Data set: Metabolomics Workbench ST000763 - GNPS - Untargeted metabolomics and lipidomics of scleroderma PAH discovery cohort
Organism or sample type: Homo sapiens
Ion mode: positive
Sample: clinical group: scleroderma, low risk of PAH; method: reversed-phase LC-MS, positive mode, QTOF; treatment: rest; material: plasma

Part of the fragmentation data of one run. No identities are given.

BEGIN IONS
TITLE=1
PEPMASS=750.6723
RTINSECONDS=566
88.1131 86
313.2751 9
449.3621 10
451.3790 53
453.3932 60
463.3748 24
465.3922 15
467.4089 13
477.3923 101
479.4114 46
481.4225 10
491.4093 27
493.4253 74
495.4437 18
505.4249 38
507.4415 10
521.4578 65
533.4547 30
535.4711 16
549.4869 192
561.4905 22
563.5037 33
575.5004 30
577.5189 36
589.5185 23
591.5355 13
603.5348 13
750.6658 999
END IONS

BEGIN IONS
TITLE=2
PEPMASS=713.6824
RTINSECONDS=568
127.1112 15
239.2370 21
240.2393 10
411.3480 103
412.3499 135
439.3788 617
440.3831 999
467.4086 89
468.4120 180
495.4400 136
496.4456 327
523.4766 32
524.4778 130
551.5045 144
552.5085 554
579.5376 12
580.5389 42
END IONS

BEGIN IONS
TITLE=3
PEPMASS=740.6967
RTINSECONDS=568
183.1745 22
266.2549 15
439.3780 225
440.3827 550
441.3853 466
465.3936 182
466.3979 515
467.4021 565
468.4137 190
469.4164 183
493.4250 63
494.4281 209
495.4329 277
496.4426 119
497.4471 140
521.4573 194
522.4602 690
523.4634 999
524.4747 29
525.4783 40
549.4871 40
550.4914 180
551.4952 326
577.5214 33
578.5225 169
579.5253 398
723.6360 64
738.2994 18
END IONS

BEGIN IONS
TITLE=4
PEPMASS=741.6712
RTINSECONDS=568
439.3766 28
440.3810 87
441.3846 137
442.3840 79
465.3942 23
466.3944 81
467.4006 143
468.4038 139
469.4140 40
470.4161 29
494.4313 29
495.4338 55
496.4358 55
497.4482 21
498.4520 17
521.4545 22
522.4602 90
523.4619 200
524.4657 191
526.4808 11
550.4879 23
551.4936 48
552.4964 56
578.5248 22
579.5247 56
580.5278 90
724.6478 13
741.6702 999
END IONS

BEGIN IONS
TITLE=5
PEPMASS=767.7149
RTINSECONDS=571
264.2407 52
466.3973 108
467.4050 364
468.4123 757
469.4166 999
470.4194 651
491.4092 64
492.4133 260
493.4160 446
494.4198 402
495.4308 138
496.4352 106
519.4400 91
520.4446 399
521.4476 786
522.4511 707
523.4611 62
524.4655 64
547.4704 75
548.4757 367
549.4785 828
550.4821 913
575.5045 40
576.5070 166
577.5099 419
578.5129 527
606.5406 44
750.6583 87
END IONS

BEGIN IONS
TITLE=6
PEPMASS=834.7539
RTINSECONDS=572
88.1134 663
519.4398 8
521.4560 28
523.4696 7
547.4722 37
549.4868 52
561.4505 15
575.5029 426
577.5187 59
603.5330 122
817.6893 28
832.0822 19
834.7483 999
END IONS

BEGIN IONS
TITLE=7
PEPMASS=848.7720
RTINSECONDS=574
60.0834 8
74.0981 10
88.1120 8
100.1130 10
101.1085 11
102.1287 372
184.0724 5
575.5005 21
577.5150 6
589.5120 7
761.5876 17
831.6606 12
831.7036 8
846.0547 7
848.7641 999
END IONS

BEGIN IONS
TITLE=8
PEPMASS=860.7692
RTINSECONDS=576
88.1138 385
313.2744 7
545.4584 7
547.4725 34
549.4887 348
561.4495 8
563.4682 6
573.4891 43
575.5034 160
577.5217 14
587.4629 15
589.4848 6
601.5196 104
603.5367 46
615.4982 7
825.7007 7
843.7067 83
858.0048 8
860.7630 999
END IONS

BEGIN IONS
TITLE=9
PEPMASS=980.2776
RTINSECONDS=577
147.0648 6
207.0331 12
221.0839 27
267.0010 6
281.0511 65
291.2321 25
295.1051 11
326.9627 5
341.0186 37
347.2509 9
355.0688 70
369.1211 10
415.0404 21
429.0870 104
503.1083 81
577.1177 8
655.4919 21
725.1588 5
821.6719 12
822.6631 54
895.6962 13
898.6749 10
922.6876 10
945.8048 6
963.2443 16
963.7270 317
980.2770 999
END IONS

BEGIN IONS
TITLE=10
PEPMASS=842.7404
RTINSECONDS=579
337.2744 20
495.4372 25
496.4415 54
497.4487 46
519.4402 50
520.4456 22
521.4482 30
522.4570 46
523.4617 40
543.4354 71
545.4545 999
547.4710 188
568.4455 24
569.4509 49
571.4687 190
573.4860 43
574.4933 22
575.4938 50
576.5046 35
577.5073 32
597.4859 59
599.5009 590
601.5162 44
602.5214 25
625.5120 40
807.6882 43
825.6937 468
840.0314 20
END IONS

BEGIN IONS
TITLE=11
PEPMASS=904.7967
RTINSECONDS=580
88.1128 15
559.4692 76
575.4990 17
583.4690 41
585.4887 65
591.5305 92
599.5062 46
601.5118 15
603.4976 31
603.5318 26
605.5144 82
607.4615 18
607.5167 20
609.4872 38
611.5042 28
617.5101 108
619.4755 15
619.5268 20
623.5029 13
631.5327 28
633.4865 14
819.6357 15
821.6657 44
822.6631 999
846.6705 53
887.6752 16
887.7174 64
887.7641 69
END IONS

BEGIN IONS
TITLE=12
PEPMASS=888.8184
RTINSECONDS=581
88.1136 153
89.1169 33
102.1280 26
277.2180 14
551.5013 14
573.4856 15
574.4938 17
575.5027 428
576.5069 890
577.5109 999
578.5241 20
579.5265 25
589.4805 61
591.4960 82
601.5181 62
602.5255 20
603.5279 44
605.5446 22
614.4879 31
615.4967 175
617.5126 17
745.6327 13
853.7269 47
871.7319 516
END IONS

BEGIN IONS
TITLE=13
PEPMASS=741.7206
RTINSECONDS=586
183.1740 15
239.2374 15
439.3792 126
440.3815 221
467.4100 527
468.4135 999
495.4411 202
496.4446 415
523.4733 190
524.4761 687
551.5041 123
552.5071 402
579.5341 20
580.5388 81
739.3079 13
END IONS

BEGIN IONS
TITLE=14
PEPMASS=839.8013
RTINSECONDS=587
88.1133 999
89.1167 341
90.1217 43
102.1294 47
116.1440 30
551.4976 145
552.5067 115
554.5036 42
566.4490 69
577.5143 75
578.5084 46
578.5300 77
579.5218 153
580.5276 181
585.3842 27
608.5600 44
762.5118 202
771.6511 194
773.6849 47
774.5099 47
774.5518 81
792.5552 87
797.6690 73
822.6799 51
822.7310 67
822.7750 38
837.1152 39
END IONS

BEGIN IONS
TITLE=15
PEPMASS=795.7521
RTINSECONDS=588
263.2367 26
264.2400 29
493.4254 37
494.4280 125
495.4359 309
496.4425 531
497.4480 719
498.4514 430
519.4415 105
520.4443 405
521.4482 696
522.4517 612
523.4640 159
524.4657 117
547.4725 25
548.4752 109
549.4789 208
550.4835 221
551.4953 46
552.4976 40
575.5039 70
576.5076 337
577.5100 719
578.5122 999
605.5409 27
606.5450 37
778.6916 68
793.1766 21
END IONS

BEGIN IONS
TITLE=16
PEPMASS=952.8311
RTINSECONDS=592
88.1132 35
102.1281 235
621.2853 9
845.5480 22
935.6857 10
935.7451 7
952.8223 999
END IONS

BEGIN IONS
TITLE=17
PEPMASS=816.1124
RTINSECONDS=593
124.9980 176
184.0753 999
261.2227 127
481.4091 173
481.4271 388
495.4319 263
537.4998 91
543.4339 367
543.4603 367
575.5096 189
577.4975 567
577.5283 878
599.4966 385
799.7169 779
END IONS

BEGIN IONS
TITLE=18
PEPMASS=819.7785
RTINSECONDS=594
261.2216 75
262.2245 40
263.2372 51
496.4445 69
517.4250 51
518.4291 87
519.4407 516
520.4438 770
521.4553 679
522.4584 985
523.4708 389
524.4748 620
545.4562 466
546.4591 821
547.4719 176
548.4750 331
549.4859 55
550.4916 115
573.4870 360
574.4904 756
575.5038 428
576.5059 336
601.5188 433
602.5213 999
604.5357 57
784.6886 161
802.6984 529
817.1041 48
END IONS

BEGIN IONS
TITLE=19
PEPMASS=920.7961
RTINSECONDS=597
133.1014 13
201.1640 16
203.1793 51
263.2374 27
269.2264 61
285.2209 26
287.2372 86
313.2520 19
335.2590 14
337.2736 138
339.2884 30
547.4696 31
549.4645 19
573.4866 99
597.4863 38
599.5017 999
601.5175 278
605.5490 13
617.5154 13
619.5281 25
621.4887 126
623.5022 601
625.5175 128
647.5021 58
649.5176 39
885.7321 48
903.7435 531
917.8265 32
END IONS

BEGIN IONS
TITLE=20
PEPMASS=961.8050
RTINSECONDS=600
59.0625 43
88.1149 8
211.1058 5
599.4896 6
627.5184 7
860.7284 8
874.7817 5
876.7109 486
901.6426 10
901.7222 82
903.7305 50
908.7983 6
926.7551 5
926.7778 13
926.8109 14
944.7953 17
944.8217 21
961.7943 999
END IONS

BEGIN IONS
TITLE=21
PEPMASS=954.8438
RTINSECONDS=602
60.0849 11
88.1143 18
100.1135 7
102.1292 309
355.0720 6
925.7206 52
937.7424 8
937.7647 7
954.8480 999
END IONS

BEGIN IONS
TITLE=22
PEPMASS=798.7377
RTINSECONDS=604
391.2830 20
468.4170 8
495.4350 14
496.4412 47
497.4460 119
498.4487 106
499.4506 69
521.4517 6
522.4599 53
523.4603 122
524.4630 170
525.4684 109
526.4843 17
527.4858 15
550.4864 9
551.4935 20
552.4979 47
553.4999 49
554.5084 6
578.5254 27
579.5175 85
580.5297 117
581.5279 129
608.5542 8
609.5633 10
781.6893 10
781.7276 7
798.7348 999
END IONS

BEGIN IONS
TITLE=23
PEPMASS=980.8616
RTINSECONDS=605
60.0834 5
88.1141 7
100.1127 5
102.1280 256
291.2315 9
429.3791 6
430.3819 8
599.5104 5
945.8015 8
945.8340 7
963.6982 18
963.7342 52
963.7789 10
980.8541 999
END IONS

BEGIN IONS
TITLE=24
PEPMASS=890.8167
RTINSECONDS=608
88.1136 316
493.3873 5
575.5024 15
577.5176 102
579.5321 118
591.4951 5
603.5331 19
605.5515 14
617.5106 11
873.7516 42
887.9719 5
890.8113 999
END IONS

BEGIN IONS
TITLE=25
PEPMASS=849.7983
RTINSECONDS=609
263.2362 32
264.2374 29
519.4410 26
520.4454 40
547.4709 82
548.4719 267
549.4802 511
550.4872 745
551.4941 832
552.4984 712
553.5102 189
554.5131 151
573.4864 108
574.4911 438
575.4952 933
576.4995 999
577.5096 541
578.5113 487
579.5233 66
580.5294 55
601.5192 42
602.5212 162
603.5255 382
604.5289 397
632.5701 41
814.7272 81
832.7357 390
847.0485 32
END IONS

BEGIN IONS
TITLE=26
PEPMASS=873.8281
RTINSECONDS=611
239.2379 27
245.2270 29
261.2223 85
262.2260 39
263.2382 83
264.2418 40
313.2751 60
314.2778 33
317.2490 22
337.2752 36
339.2906 26
526.4713 21
549.4886 21
550.4920 37
573.4869 359
574.4902 520
575.5011 700
576.5046 913
577.5180 426
578.5205 485
599.5014 631
600.5055 933
601.5208 136
602.5198 288
604.5389 29
838.7368 189
856.7442 999
870.9835 62
END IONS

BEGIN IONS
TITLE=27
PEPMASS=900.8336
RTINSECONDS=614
261.2218 33
263.2359 30
339.2891 36
340.2932 33
550.4902 35
551.4930 34
575.5021 82
576.5068 187
577.5101 199
578.5217 59
579.5244 59
597.4865 35
598.4897 113
599.4997 323
600.5059 668
601.5112 888
602.5214 723
603.5256 863
604.5376 361
605.5401 398
625.5182 58
626.5219 212
627.5255 293
629.5388 37
865.7534 141
882.7607 28
883.7642 999
897.9070 47
END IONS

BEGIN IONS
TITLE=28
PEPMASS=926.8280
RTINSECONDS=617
313.2651 44
314.2669 38
315.2679 48
316.2707 36
339.2867 28
575.4988 146
576.5067 381
577.5096 388
578.5198 153
579.5248 154
601.5146 59
602.5225 106
603.5239 154
604.5378 128
605.5405 116
625.5171 79
626.5221 260
627.5259 368
628.5365 280
629.5402 341
631.5602 49
651.5351 82
652.5373 360
653.5392 509
654.5515 29
655.5540 42
891.7702 95
909.7802 999
END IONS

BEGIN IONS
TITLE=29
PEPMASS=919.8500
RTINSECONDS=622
88.1134 94
612.8829 29
613.8928 485
614.8961 999
615.8992 340
616.9039 12
919.8525 469
END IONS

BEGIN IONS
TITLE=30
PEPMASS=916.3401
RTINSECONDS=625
610.8721 53
611.8785 501
612.8850 457
613.8906 182
614.8939 22
916.3391 999
END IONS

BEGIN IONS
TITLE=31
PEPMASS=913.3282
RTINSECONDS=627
203.1809 57
264.2683 130
269.2257 62
287.2379 65
565.5207 62
566.5203 51
591.5345 713
592.5403 655
599.5059 47
608.8585 223
609.8640 239
610.8720 161
611.8803 132
612.5062 78
612.8923 96
613.5231 123
614.5281 97
614.6217 87
625.5138 181
626.5227 111
627.5338 58
639.5337 49
894.8635 445
895.7697 82
895.8688 469
896.7816 233
905.7576 100
913.3228 999
END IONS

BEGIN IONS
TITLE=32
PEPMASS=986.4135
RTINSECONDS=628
88.1134 132
102.1282 408
103.1312 41
103.1365 7
104.0733 26
116.1445 121
603.5258 9
613.4989 44
665.5724 28
830.7283 31
881.7772 43
904.7159 22
933.6979 22
986.4155 999
END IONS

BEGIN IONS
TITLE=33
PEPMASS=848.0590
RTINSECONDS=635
547.4716 282
547.5079 244
548.5052 987
549.4826 940
549.5148 301
550.4796 339
550.5186 734
550.5419 282
551.5003 999
573.5166 346
574.4771 250
574.5120 462
574.5943 577
575.4982 693
575.5300 741
576.4872 540
576.5424 289
577.5151 511
577.5353 386
588.5453 467
601.5369 413
602.5265 355
602.5655 236
604.5454 237
787.8110 338
830.7721 231
830.7900 416
830.8612 764
END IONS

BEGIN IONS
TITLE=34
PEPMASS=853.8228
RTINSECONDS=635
523.4734 137
524.4742 209
550.4893 59
551.5001 212
552.5048 466
553.5085 551
554.5139 445
577.5175 83
578.5225 453
579.5259 999
580.5291 962
581.5436 77
582.5492 61
606.5505 31
607.5616 82
608.5666 142
635.5988 30
636.5934 65
836.7641 23
END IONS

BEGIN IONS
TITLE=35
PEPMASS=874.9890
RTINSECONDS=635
263.2377 19
313.2744 22
573.4843 35
575.5035 941
577.5176 870
579.5374 19
601.5184 999
603.5339 84
839.7545 14
857.7570 135
872.0084 17
END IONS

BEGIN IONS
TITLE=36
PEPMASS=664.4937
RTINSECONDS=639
102.1315 32
135.1213 47
147.1146 41
161.1295 62
175.1503 40
201.1669 16
215.1754 33
233.2272 29
259.2336 18
277.2188 40
287.2779 19
367.3372 75
369.3524 999
495.2652 25
496.2702 155
552.3182 95
552.3384 36
562.4101 18
563.3896 27
577.4224 27
608.3910 134
608.4171 31
629.5137 25
629.5396 149
646.5599 64
647.4507 58
647.5284 29
647.5815 39
END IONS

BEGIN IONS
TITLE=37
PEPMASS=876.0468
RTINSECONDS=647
263.2343 32
575.5093 464
576.5046 879
576.5482 32
576.6052 46
576.6160 99
577.5159 520
578.5238 999
579.5302 43
580.5506 28
601.5237 507
602.5264 851
602.6141 101
603.5562 44
604.5376 174
840.7391 34
857.7262 46
857.7622 46
858.7539 210
858.7786 35
858.8068 81
858.8452 81
END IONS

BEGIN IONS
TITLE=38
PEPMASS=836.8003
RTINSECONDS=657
184.0722 21
313.2745 14
535.5060 75
537.5237 535
549.4823 51
551.5027 87
563.5392 999
565.5514 127
577.5191 144
579.5318 45
591.5710 97
593.5926 16
619.6010 43
647.6343 20
777.5938 12
819.7787 149
836.7996 841
END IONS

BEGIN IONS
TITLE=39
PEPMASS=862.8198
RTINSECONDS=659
519.4393 9
561.5234 90
563.5354 367
565.5536 615
575.5025 130
577.5178 84
589.5536 855
591.5690 68
603.5344 48
605.5474 14
617.5855 45
645.6155 43
845.7948 126
862.8145 999
END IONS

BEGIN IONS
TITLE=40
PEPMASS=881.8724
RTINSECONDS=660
495.4404 26
496.4423 38
523.4709 29
524.4734 49
551.5037 55
552.5062 87
579.5345 555
580.5375 999
594.5530 12
607.5657 355
608.5690 754
635.5979 19
636.5991 54
663.6286 20
664.6324 63
879.0265 13
END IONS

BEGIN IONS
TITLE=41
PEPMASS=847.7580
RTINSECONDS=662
95.0855 9
257.2281 10
430.3710 23
545.4500 15
547.4720 22
548.4656 75
549.4672 41
549.4955 25
550.4803 80
550.5106 24
573.4735 51
573.4961 34
574.4924 131
575.4899 18
575.5115 34
576.5001 115
601.5112 41
602.5206 82
727.5721 26
760.5528 63
760.5817 75
812.8549 18
830.6896 34
830.7221 9
830.7526 14
830.7916 43
830.8378 14
847.7597 999
END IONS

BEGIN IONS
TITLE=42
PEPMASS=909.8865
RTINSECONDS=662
524.4731 29
552.5060 30
579.5338 475
580.5386 811
605.5552 57
606.5504 166
607.5598 642
608.5663 999
609.5714 208
610.5768 160
634.5896 34
635.5927 337
636.6002 677
664.6260 26
END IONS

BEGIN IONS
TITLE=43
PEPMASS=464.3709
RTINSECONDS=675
74.0981 928
88.1141 156
102.1267 82
252.1420 24
341.0140 61
343.0130 41
377.2144 14
381.2047 126
381.2215 29
381.2589 29
404.3241 45
429.0901 38
431.0952 61
447.1149 31
464.3706 999
END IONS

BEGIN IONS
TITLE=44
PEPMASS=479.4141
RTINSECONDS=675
88.1132 999
89.1162 238
END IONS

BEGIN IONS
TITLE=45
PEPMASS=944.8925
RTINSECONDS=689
369.3498 13
551.5060 6
573.4850 10
575.5029 15
577.5142 6
601.5189 87
603.5292 8
621.6129 7
643.5969 8
645.6170 383
647.6312 479
649.6448 6
671.6290 107
673.6460 65
927.8708 112
944.8824 999
END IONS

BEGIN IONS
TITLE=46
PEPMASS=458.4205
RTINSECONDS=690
84.0810 11
88.1127 999
102.1319 51
103.1380 42
116.1396 45
121.0664 23
123.1181 26
132.1408 20
155.0297 15
247.2090 37
315.1857 105
338.1972 71
346.9269 11
371.2268 11
375.2050 11
375.2378 11
397.2867 41
397.2970 24
398.2524 47
398.2945 448
399.2092 12
441.2538 77
441.2846 25
441.3261 62
441.3498 50
441.3890 37
458.4158 629
END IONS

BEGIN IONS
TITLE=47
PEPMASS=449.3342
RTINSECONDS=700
59.0629 999
84.0801 21
88.1123 36
102.1266 45
149.0210 16
212.9986 12
279.0267 16
290.1508 18
328.9626 15
348.1972 11
362.2151 22
364.1612 18
366.1395 16
366.1904 60
366.2086 67
366.2547 29
369.2953 23
371.9645 18
389.0376 12
389.0902 16
389.2536 14
407.1928 14
414.2881 19
431.1110 20
432.3153 25
END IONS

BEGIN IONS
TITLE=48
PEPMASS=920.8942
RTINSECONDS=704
88.1138 22
369.3493 24
535.4943 11
549.4943 43
551.5071 9
575.5015 32
577.5205 111
599.5092 21
601.5214 17
619.5966 44
621.4827 12
621.6188 527
623.5143 19
623.5669 13
623.5884 32
647.4883 13
647.6316 714
649.6495 146
675.6664 120
677.6670 10
703.7045 9
835.6572 31
838.6938 18
842.7136 10
860.5898 17
903.7437 25
903.8727 147
920.8924 999
END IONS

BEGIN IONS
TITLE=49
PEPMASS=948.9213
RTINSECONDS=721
563.5409 19
577.5175 158
605.5481 34
647.6318 149
649.6457 825
675.6616 999
677.6769 15
931.9050 135
948.9293 776
END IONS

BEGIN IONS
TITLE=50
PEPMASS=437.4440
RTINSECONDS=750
71.0868 21
84.0811 23
88.1133 999
89.1180 24
102.1281 97
149.0236 316
150.0269 126
167.0326 60
168.0391 28
256.9648 38
280.1594 36
294.1827 23
336.1804 64
336.1998 39
336.2282 68
350.1843 40
350.2192 122
350.3430 110
354.2044 131
354.2404 25
377.1116 21
377.1989 143
377.2443 262
392.2876 449
395.2078 21
402.3017 21
420.3199 79
437.4470 767
END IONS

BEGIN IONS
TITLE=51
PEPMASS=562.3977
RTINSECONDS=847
88.1132 224
102.1308 14
359.1759 14
461.2487 6
475.2763 13
479.3018 10
504.1789 20
545.3584 14
562.4009 999
END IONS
